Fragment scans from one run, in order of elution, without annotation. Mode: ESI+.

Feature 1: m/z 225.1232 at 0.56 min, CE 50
m/z|abundance
79.982|341
84.044|999
86.096|979
98.060|560
108.049|274
111.055|549
122.072|304
225.126|636

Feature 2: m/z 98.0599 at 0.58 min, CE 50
m/z|abundance
70.065|999
98.060|385

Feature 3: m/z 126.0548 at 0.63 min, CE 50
m/z|abundance
44.007|236
70.065|439
98.061|386
126.055|999

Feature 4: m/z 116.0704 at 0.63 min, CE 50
m/z|abundance
70.065|999
116.070|224

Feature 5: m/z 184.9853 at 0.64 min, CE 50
m/z|abundance
49.753|999
50.068|859
64.533|986
73.744|994
132.387|969

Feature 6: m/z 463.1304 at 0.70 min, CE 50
m/z|abundance
57.070|765
63.095|530
65.076|614
89.060|999

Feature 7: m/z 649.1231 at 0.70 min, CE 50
m/z|abundance
136.796|468
169.775|431
188.243|476
189.602|495
228.413|999
239.111|434

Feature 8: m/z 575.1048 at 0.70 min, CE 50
m/z|abundance
63.902|186
82.566|207
102.767|262
114.971|239
228.389|437
228.432|999
287.896|218
288.566|227
425.542|242

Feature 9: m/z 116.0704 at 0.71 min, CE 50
m/z|abundance
70.065|999
116.071|218

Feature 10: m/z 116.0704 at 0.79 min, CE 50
m/z|abundance
70.065|999
116.070|224

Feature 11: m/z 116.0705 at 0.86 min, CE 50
m/z|abundance
70.065|999
116.070|196

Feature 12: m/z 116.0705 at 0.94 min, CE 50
m/z|abundance
70.065|999
116.071|216

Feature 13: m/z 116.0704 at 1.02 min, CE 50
m/z|abundance
70.065|999
116.070|206

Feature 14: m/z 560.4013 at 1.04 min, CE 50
m/z|abundance
70.065|942
72.081|999
86.097|644
227.234|369

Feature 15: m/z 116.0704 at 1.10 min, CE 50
m/z|abundance
70.065|999
116.071|202

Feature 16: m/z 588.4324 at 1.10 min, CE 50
m/z|abundance
70.065|762
86.097|999
126.871|349
150.005|353
395.049|398

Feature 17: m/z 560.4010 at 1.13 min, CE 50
m/z|abundance
70.065|597
72.081|999
359.915|647
542.026|565

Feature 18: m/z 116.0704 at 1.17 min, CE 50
m/z|abundance
70.065|999
116.071|215

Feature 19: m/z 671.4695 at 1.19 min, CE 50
m/z|abundance
72.081|542
75.013|389
86.096|999
94.871|416
169.134|804
183.150|707
197.129|567
200.942|449
522.901|462

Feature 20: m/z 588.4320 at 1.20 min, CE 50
m/z|abundance
70.065|903
86.096|999
150.825|753
214.774|684
304.915|686
555.057|676

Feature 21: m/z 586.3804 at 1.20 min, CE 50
m/z|abundance
86.096|536
228.412|999
359.808|70
513.199|114

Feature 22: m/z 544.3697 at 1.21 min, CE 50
m/z|abundance
70.065|999
95.881|842
142.918|923
320.900|776

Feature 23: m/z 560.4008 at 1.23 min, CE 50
m/z|abundance
72.081|999
86.097|570
243.919|631
278.791|650

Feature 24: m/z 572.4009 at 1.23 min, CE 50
m/z|abundance
70.065|999
86.096|686
103.129|280
261.278|335
375.748|351
466.166|297

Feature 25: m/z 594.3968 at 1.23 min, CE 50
m/z|abundance
71.375|257
86.474|277
112.438|268
124.490|289
161.757|288
228.393|840
228.441|999
228.507|275
355.238|362

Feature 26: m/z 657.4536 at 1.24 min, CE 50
m/z|abundance
70.065|999
121.989|174
145.999|189
612.279|216

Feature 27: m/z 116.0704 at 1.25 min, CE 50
m/z|abundance
70.065|999
116.070|225

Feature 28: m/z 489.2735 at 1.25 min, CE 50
m/z|abundance
70.065|999
71.040|209
86.096|850
181.098|266

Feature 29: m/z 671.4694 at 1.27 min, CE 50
m/z|abundance
153.021|744
169.132|999
301.976|962
324.814|847

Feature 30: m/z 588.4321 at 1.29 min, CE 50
m/z|abundance
100.899|754
183.912|999
320.665|954
367.358|822

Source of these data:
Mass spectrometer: Thermo Orbitrap Exploris 240
Run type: pooled QC
Run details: material: Bacterial cells
Project: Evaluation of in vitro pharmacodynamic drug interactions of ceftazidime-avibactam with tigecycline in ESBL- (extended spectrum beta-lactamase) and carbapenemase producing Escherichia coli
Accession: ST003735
